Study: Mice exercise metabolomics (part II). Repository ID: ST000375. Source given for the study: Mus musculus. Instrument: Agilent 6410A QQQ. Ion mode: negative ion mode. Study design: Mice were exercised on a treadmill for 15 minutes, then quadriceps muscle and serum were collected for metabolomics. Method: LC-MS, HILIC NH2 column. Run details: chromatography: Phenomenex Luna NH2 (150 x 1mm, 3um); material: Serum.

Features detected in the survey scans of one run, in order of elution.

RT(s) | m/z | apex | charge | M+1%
831 | 257.823 | 1.0e3 | - | -
831 | 212.935 | 9.6e2 | - | -
832 | 255.824 | 1.4e3 | - | -
832 | 161.847 | 1.2e3 | - | -
832 | 290.910 | 1.2e3 | - | -
832 | 209.071 | 6.7e2 | - | -
833 | 230.994 | 6.7e2 | - | -
834 | 250.984 | 1.1e3 | - | -
835 | 214.920 | 1.6e3 | - | -
835 | 268.904 | 1.6e3 | - | -
835 | 503.280 | 1.1e3 | - | -
835 | 198.960 | 6.6e2 | - | -
836 | 310.904 | 1.7e3 | - | -
836 | 135.895 | 6.7e2 | - | -
836 | 488.281 | 6.5e2 | - | -
837 | 174.955 | 1.6e3 | - | -
837 | 297.827 | 9.0e2 | - | -
837 | 341.034 | 8.2e2 | - | -
838 | 310.909 | 1.5e3 | - | -
838 | 172.839 | 1.1e3 | - | -
839 | 325.025 | 2.1e3 | - | -
839 | 314.914 | 9.1e2 | - | -
839 | 517.284 | 6.7e2 | - | -
840 | 261.057 | 1.4e3 | - | -
840 | 176.046 | 1.0e3 | - | -
840 | 129.095 | 7.5e2 | - | -
840 | 515.283 | 6.9e2 | - | -
840 | 174.833 | 6.9e2 | - | -
841 | 209.941 | 2.1e3 | - | -
841 | 157.129 | 1.9e3 | - | -
841 | 255.830 | 1.1e3 | - | -
841 | 290.914 | 1.0e3 | - | -
841 | 219.853 | 6.8e2 | - | -
842 | 173.958 | 1.1e3 | - | -
842 | 168.838 | 8.5e2 | - | -
842 | 219.848 | 8.4e2 | - | -
842 | 198.954 | 6.8e2 | - | -
843 | 168.842 | 1.0e3 | - | -
843 | 880.023 | 7.7e2 | - | -
844 | 214.916 | 1.4e3 | - | -
845 | 174.958 | 1.3e3 | - | -
846 | 196.906 | 1.5e3 | - | -
847 | 159.849 | 1.1e3 | - | -
847 | 164.838 | 1.1e3 | - | -
848 | 314.913 | 9.8e2 | - | -
848 | 209.070 | 8.8e2 | - | -
849 | 248.045 | 1.1e3 | - | -
849 | 250.981 | 9.8e2 | - | -
849 | 327.017 | 9.5e2 | - | -
850 | 433.297 | 1.1e3 | - | -
850 | 195.904 | 6.8e2 | - | -
851 | 212.931 | 1.0e3 | - | -
851 | 311.907 | 9.4e2 | - | -
852 | 143.110 | 1.2e3 | - | -
852 | 115.082 | 1.0e3 | - | -
852 | 299.821 | 7.3e2 | - | -
853 | 332.921 | 7.5e2 | - | -
853 | 227.206 | 7.1e2 | - | -
854 | 201.807 | 8.2e2 | - | -
855 | 157.126 | 1.9e3 | - | -
855 | 176.049 | 1.2e3 | - | -
855 | 256.242 | 9.0e2 | - | -
856 | 272.889 | 1.9e3 | - | -
856 | 219.848 | 8.7e2 | - | -
857 | 172.838 | 1.2e3 | - | -
857 | 195.036 | 1.1e3 | - | -
857 | 297.824 | 8.4e2 | - | -
857 | 195.909 | 8.4e2 | - | -
857 | 174.835 | 7.3e2 | - | -
857 | 208.071 | 6.5e2 | - | -
858 | 289.915 | 1.2e3 | - | -
858 | 211.937 | 9.1e2 | - | -
858 | 168.839 | 8.8e2 | - | -
859 | 256.238 | 9.6e2 | - | -
860 | 366.890 | 1.6e3 | - | -
860 | 314.908 | 1.0e3 | - | -
861 | 285.103 | 9.6e2 | - | -
861 | 461.277 | 9.2e2 | - | -
861 | 997.014 | 8.6e2 | - | -
862 | 310.904 | 1.9e3 | - | -
862 | 171.140 | 1.2e3 | - | -
862 | 176.899 | 7.1e2 | - | -
863 | 136.939 | 1.5e3 | - | -
864 | 503.276 | 1.0e3 | - | -
864 | 132.872 | 1.0e3 | - | -
864 | 212.935 | 8.4e2 | - | -
864 | 209.069 | 7.7e2 | - | -
864 | 271.161 | 7.2e2 | - | -
865 | 257.929 | 6.6e2 | - | -
866 | 196.904 | 1.5e3 | - | -
866 | 161.844 | 1.3e3 | - | -
867 | 135.898 | 7.4e2 | - | -
868 | 170.836 | 1.4e3 | - | -
868 | 172.834 | 1.0e3 | - | -
869 | 157.125 | 1.8e3 | - | -
869 | 173.958 | 8.0e2 | - | -
869 | 193.056 | 7.0e2 | - | -
870 | 314.906 | 1.1e3 | - | -
870 | 115.079 | 1.0e3 | - | -
870 | 311.911 | 9.0e2 | - | -
870 | 257.924 | 7.3e2 | - | -
871 | 195.906 | 7.9e2 | - | -
872 | 310.907 | 1.7e3 | - | -
872 | 515.286 | 7.2e2 | - | -
873 | 198.959 | 7.8e2 | - | -
873 | 176.900 | 7.6e2 | - | -
874 | 214.918 | 1.8e3 | - | -
874 | 136.893 | 1.6e3 | - | -
874 | 174.957 | 1.4e3 | - | -
874 | 170.838 | 1.0e3 | - | -
874 | 345.093 | 9.4e2 | - | -
874 | 274.057 | 9.1e2 | - | -
874 | 168.842 | 8.8e2 | - | -
875 | 285.099 | 1.1e3 | - | -
875 | 212.933 | 9.9e2 | - | -
875 | 274.883 | 8.3e2 | - | -
875 | 168.838 | 7.4e2 | - | -
875 | 444.245 | 6.6e2 | - | -
877 | 257.819 | 1.1e3 | - | -
878 | 164.837 | 1.0e3 | - | -
879 | 366.888 | 1.5e3 | - | -
879 | 256.238 | 9.0e2 | - | -
879 | 313.910 | 7.9e2 | - | -
879 | 396.871 | 7.3e2 | - | -
880 | 312.911 | 2.1e3 | - | -
880 | 489.282 | 1.3e3 | 1 | 37
880 | 290.910 | 1.3e3 | - | -
881 | 330.922 | 1.4e3 | - | -
882 | 310.906 | 2.0e3 | - | -
882 | 211.935 | 1.0e3 | - | -
882 | 132.875 | 9.6e2 | - | -
882 | 274.055 | 8.8e2 | - | -
883 | 283.270 | 1.9e3 | - | -
883 | 136.896 | 1.7e3 | - | -
883 | 257.824 | 9.7e2 | - | -
883 | 164.842 | 9.2e2 | - | -
883 | 115.082 | 9.0e2 | - | -
883 | 326.028 | 6.5e2 | - | -
884 | 272.890 | 1.6e3 | - | -
884 | 366.891 | 1.5e3 | - | -
884 | 635.359 | 1.1e3 | - | -
884 | 488.282 | 8.8e2 | - | -
885 | 255.827 | 1.2e3 | - | -
885 | 195.912 | 9.6e2 | - | -
885 | 250.985 | 8.6e2 | - | -
886 | 219.853 | 6.5e2 | - | -
888 | 285.098 | 8.2e2 | - | -
888 | 365.891 | 8.2e2 | - | -
889 | 173.965 | 7.3e2 | - | -
890 | 289.911 | 1.3e3 | - | -
890 | 136.937 | 1.3e3 | - | -
890 | 173.960 | 1.0e3 | - | -
890 | 327.017 | 9.9e2 | - | -
890 | 250.980 | 8.8e2 | - | -
891 | 310.903 | 1.7e3 | - | -
891 | 257.821 | 1.3e3 | - | -
891 | 1040.038 | 1.1e3 | - | -
891 | 115.078 | 9.3e2 | - | -
891 | 396.866 | 9.0e2 | - | -
891 | 170.834 | 9.0e2 | - | -
891 | 208.072 | 7.6e2 | - | -
892 | 299.824 | 8.8e2 | - | -
892 | 271.158 | 7.1e2 | - | -
892 | 332.919 | 6.7e2 | - | -
894 | 261.058 | 1.3e3 | - | -
894 | 176.896 | 8.5e2 | - | -
894 | 337.901 | 6.6e2 | - | -
895 | 283.271 | 2.0e3 | - | -
895 | 211.937 | 9.3e2 | - | -
895 | 806.989 | 8.9e2 | - | -
896 | 283.266 | 2.1e3 | - | -
896 | 489.280 | 1.1e3 | - | -
896 | 209.068 | 7.8e2 | - | -
896 | 470.256 | 6.8e2 | - | -
897 | 172.835 | 9.9e2 | - | -
897 | 270.939 | 9.8e2 | - | -
897 | 174.065 | 6.5e2 | - | -
898 | 325.023 | 1.8e3 | - | -
898 | 366.886 | 1.6e3 | - | -
898 | 136.940 | 1.5e3 | - | -
898 | 257.825 | 1.2e3 | - | -
898 | 170.838 | 1.1e3 | - | -
898 | 201.804 | 7.3e2 | - | -
899 | 250.984 | 8.5e2 | - | -
899 | 285.102 | 7.7e2 | - | -
900 | 196.906 | 1.6e3 | - | -
900 | 270.901 | 9.3e2 | - | -
901 | 164.842 | 9.6e2 | - | -
901 | 193.059 | 8.9e2 | - | -
901 | 274.887 | 7.4e2 | - | -
902 | 330.921 | 1.6e3 | - | -
902 | 274.056 | 9.2e2 | - | -
902 | 257.931 | 8.7e2 | - | -
903 | 161.846 | 1.4e3 | - | -
903 | 489.285 | 1.2e3 | - | -
904 | 330.926 | 1.3e3 | - | -
904 | 59.018 | 6.7e2 | - | -
905 | 161.844 | 1.2e3 | - | -
905 | 501.271 | 8.5e2 | - | -
905 | 176.900 | 7.7e2 | - | -
906 | 214.920 | 1.6e3 | - | -
906 | 255.823 | 1.3e3 | - | -
906 | 297.826 | 1.2e3 | - | -
906 | 274.883 | 7.9e2 | - | -
906 | 177.905 | 6.4e2 | - | -
907 | 157.127 | 2.1e3 | - | -
907 | 132.872 | 9.6e2 | - | -
907 | 332.917 | 7.5e2 | - | -
908 | 325.020 | 1.7e3 | 1 | 25
908 | 171.144 | 1.0e3 | - | -
909 | 289.912 | 1.4e3 | - | -
910 | 487.285 | 2.1e3 | - | -
914 | 310.905 | 2.0e3 | - | -
914 | 268.906 | 1.9e3 | - | -
914 | 958.972 | 1.4e3 | - | -
914 | 250.982 | 9.4e2 | - | -
914 | 705.992 | 6.5e2 | - | -
915 | 227.205 | 6.6e2 | - | -
916 | 209.940 | 1.8e3 | - | -
916 | 261.060 | 1.4e3 | - | -
916 | 170.838 | 1.0e3 | - | -
916 | 209.066 | 7.3e2 | - | -
917 | 366.891 | 1.7e3 | - | -
917 | 153.874 | 8.4e2 | - | -
917 | 294.894 | 7.9e2 | - | -
918 | 174.958 | 1.2e3 | - | -
919 | 164.839 | 1.2e3 | - | -
919 | 198.956 | 9.2e2 | - | -
919 | 488.281 | 7.3e2 | - | -
919 | 271.161 | 7.0e2 | - | -
920 | 257.825 | 1.1e3 | - | -
921 | 171.140 | 1.2e3 | - | -
921 | 257.927 | 8.3e2 | - | -
922 | 337.900 | 8.6e2 | - | -
922 | 170.835 | 8.2e2 | - | -
922 | 209.070 | 7.7e2 | - | -
922 | 352.861 | 7.5e2 | - | -
923 | 270.937 | 9.9e2 | - | -
923 | 257.931 | 9.8e2 | - | -
923 | 121.033 | 6.8e2 | - | -
924 | 270.901 | 8.5e2 | - | -
924 | 260.922 | 6.9e2 | - | -
924 | 201.804 | 6.7e2 | - | -
925 | 155.950 | 7.9e2 | - | -
926 | 350.868 | 7.8e2 | - | -
926 | 327.019 | 6.5e2 | - | -
927 | 143.110 | 1.3e3 | - | -
927 | 270.942 | 9.9e2 | - | -
929 | 274.884 | 9.4e2 | - | -
929 | 313.909 | 7.8e2 | - | -
929 | 365.895 | 7.0e2 | - | -
930 | 136.939 | 1.6e3 | - | -
930 | 173.962 | 1.1e3 | - | -
930 | 337.905 | 8.8e2 | - | -
930 | 299.824 | 7.6e2 | - | -
931 | 274.054 | 7.6e2 | - | -
931 | 201.808 | 7.5e2 | - | -
931 | 293.894 | 7.4e2 | - | -
932 | 268.904 | 1.6e3 | - | -
932 | 314.910 | 1.3e3 | - | -
933 | 366.890 | 1.6e3 | - | -
933 | 248.047 | 8.5e2 | - | -
934 | 325.018 | 1.3e3 | - | -
934 | 257.927 | 1.0e3 | - | -
934 | 250.981 | 7.5e2 | - | -
935 | 431.229 | 1.4e3 | - | -
935 | 501.265 | 7.7e2 | - | -
935 | 338.901 | 7.1e2 | - | -
936 | 211.935 | 1.3e3 | - | -
937 | 136.938 | 1.7e3 | - | -
937 | 273.884 | 9.0e2 | - | -
937 | 250.984 | 7.5e2 | - | -
937 | 221.845 | 6.7e2 | - | -
937 | 380.974 | 6.7e2 | - | -
938 | 343.214 | 1.5e3 | - | -
938 | 513.299 | 7.6e2 | - | -
938 | 880.026 | 6.8e2 | - | -
938 | 515.287 | 6.8e2 | - | -
938 | 403.201 | 6.7e2 | - | -
939 | 274.883 | 1.1e3 | - | -
939 | 174.960 | 1.1e3 | - | -
939 | 153.869 | 8.3e2 | - | -
940 | 212.933 | 9.6e2 | - | -
940 | 199.173 | 6.5e2 | - | -
941 | 315.184 | 1.5e3 | - | -
941 | 489.280 | 1.3e3 | - | -
941 | 329.196 | 1.0e3 | - | -
941 | 219.848 | 8.5e2 | - | -
941 | 270.897 | 8.2e2 | - | -
942 | 257.821 | 1.4e3 | - | -
942 | 461.275 | 9.4e2 | - | -
942 | 330.982 | 9.1e2 | - | -
943 | 438.970 | 1.3e3 | - | -
943 | 806.992 | 7.1e2 | - | -
944 | 503.278 | 1.3e3 | - | -
944 | 330.973 | 8.4e2 | - | -
944 | 177.903 | 7.5e2 | - | -
945 | 196.909 | 1.5e3 | - | -
945 | 214.920 | 1.5e3 | - | -
945 | 337.904 | 7.2e2 | - | -
945 | 444.243 | 6.7e2 | - | -
946 | 196.906 | 2.0e3 | - | -
946 | 255.825 | 1.5e3 | - | -
946 | 195.908 | 1.3e3 | - | -
946 | 335.906 | 9.3e2 | - | -
947 | 388.974 | 1.5e3 | - | -
948 | 325.024 | 1.5e3 | - | -
949 | 115.079 | 1.1e3 | - | -
949 | 261.062 | 9.7e2 | - | -
949 | 129.093 | 7.2e2 | - | -
950 | 176.900 | 1.2e3 | - | -
950 | 171.144 | 1.1e3 | - | -
951 | 982.997 | 1.8e3 | 1 | 21
952 | 136.895 | 2.0e3 | - | -
952 | 249.038 | 1.7e3 | - | -
952 | 307.143 | 9.7e2 | - | -
952 | 335.910 | 7.2e2 | - | -
953 | 309.104 | 2.0e3 | - | -
953 | 339.035 | 9.1e2 | - | -
953 | 997.015 | 8.7e2 | - | -
953 | 227.204 | 7.5e2 | - | -
954 | 338.973 | 1.8e3 | - | -
954 | 212.934 | 6.9e2 | - | -
954 | 193.058 | 6.7e2 | - | -
955 | 350.863 | 1.3e3 | - | -
955 | 274.882 | 1.1e3 | - | -
955 | 488.280 | 7.3e2 | - | -
956 | 143.110 | 1.2e3 | - | -
956 | 263.116 | 1.2e3 | - | -
956 | 315.882 | 1.2e3 | - | -
956 | 198.956 | 7.3e2 | - | -
956 | 172.838 | 6.7e2 | - | -
957 | 209.940 | 1.5e3 | - | -
957 | 497.046 | 8.0e2 | - | -
957 | 276.934 | 6.8e2 | - | -
958 | 275.114 | 7.4e2 | - | -
959 | 325.167 | 1.9e3 | - | -
959 | 196.906 | 1.4e3 | - | -
959 | 144.068 | 1.3e3 | - | -
959 | 273.884 | 9.9e2 | - | -
959 | 256.238 | 9.4e2 | - | -
961 | 205.075 | 1.7e3 | - | -
961 | 176.898 | 1.1e3 | - | -
961 | 128.038 | 9.5e2 | - | -
961 | 365.991 | 8.2e2 | - | -
962 | 189.071 | 1.4e3 | - | -
962 | 325.026 | 1.3e3 | 1 | 36
963 | 325.171 | 1.6e3 | - | -
963 | 274.887 | 9.9e2 | - | -
963 | 501.268 | 8.8e2 | - | -
963 | 248.049 | 7.6e2 | - | -
964 | 163.842 | 1.5e3 | - | -
964 | 196.908 | 1.4e3 | - | -
964 | 180.994 | 1.0e3 | - | -
964 | 171.144 | 8.7e2 | - | -
964 | 144.070 | 8.7e2 | - | -
964 | 311.908 | 8.0e2 | - | -
965 | 219.090 | 9.3e2 | - | -
965 | 191.058 | 8.6e2 | - | -
966 | 250.984 | 8.4e2 | - | -
966 | 197.015 | 7.5e2 | - | -
966 | 159.071 | 7.3e2 | - | -
966 | 121.032 | 6.6e2 | - | -
967 | 214.916 | 1.6e3 | - | -
967 | 203.094 | 1.1e3 | - | -
967 | 217.102 | 9.1e2 | - | -
967 | 270.897 | 7.4e2 | - | -
967 | 59.016 | 7.0e2 | - | -
968 | 173.084 | 2.1e3 | - | -
968 | 130.994 | 1.6e3 | - | -
968 | 177.045 | 1.3e3 | - | -
968 | 285.102 | 1.0e3 | - | -
968 | 145.054 | 9.7e2 | - | -
968 | 233.063 | 7.4e2 | - | -
969 | 310.905 | 1.7e3 | - | -
969 | 255.824 | 1.5e3 | - | -
969 | 257.928 | 1.1e3 | - | -
969 | 116.932 | 8.8e2 | - | -
971 | 183.002 | 7.9e2 | - | -
971 | 273.886 | 7.8e2 | - | -
971 | 199.173 | 6.6e2 | - | -
972 | 136.940 | 1.6e3 | - | -
972 | 143.113 | 1.1e3 | - | -
973 | 261.062 | 1.2e3 | - | -
973 | 337.902 | 8.6e2 | - | -
973 | 449.293 | 7.0e2 | - | -
974 | 249.039 | 1.8e3 | - | -
974 | 325.020 | 1.1e3 | - | -
974 | 194.993 | 8.1e2 | - | -
974 | 117.020 | 7.3e2 | - | -
975 | 147.032 | 1.1e3 | - | -
975 | 336.038 | 7.9e2 | - | -
976 | 115.004 | 1.0e3 | - | -
976 | 195.032 | 8.1e2 | - | -
977 | 199.809 | 1.9e3 | - | -
977 | 297.825 | 1.3e3 | - | -
977 | 289.912 | 1.1e3 | - | -
977 | 219.852 | 8.7e2 | - | -
977 | 370.871 | 7.0e2 | - | -
978 | 314.907 | 1.3e3 | - | -
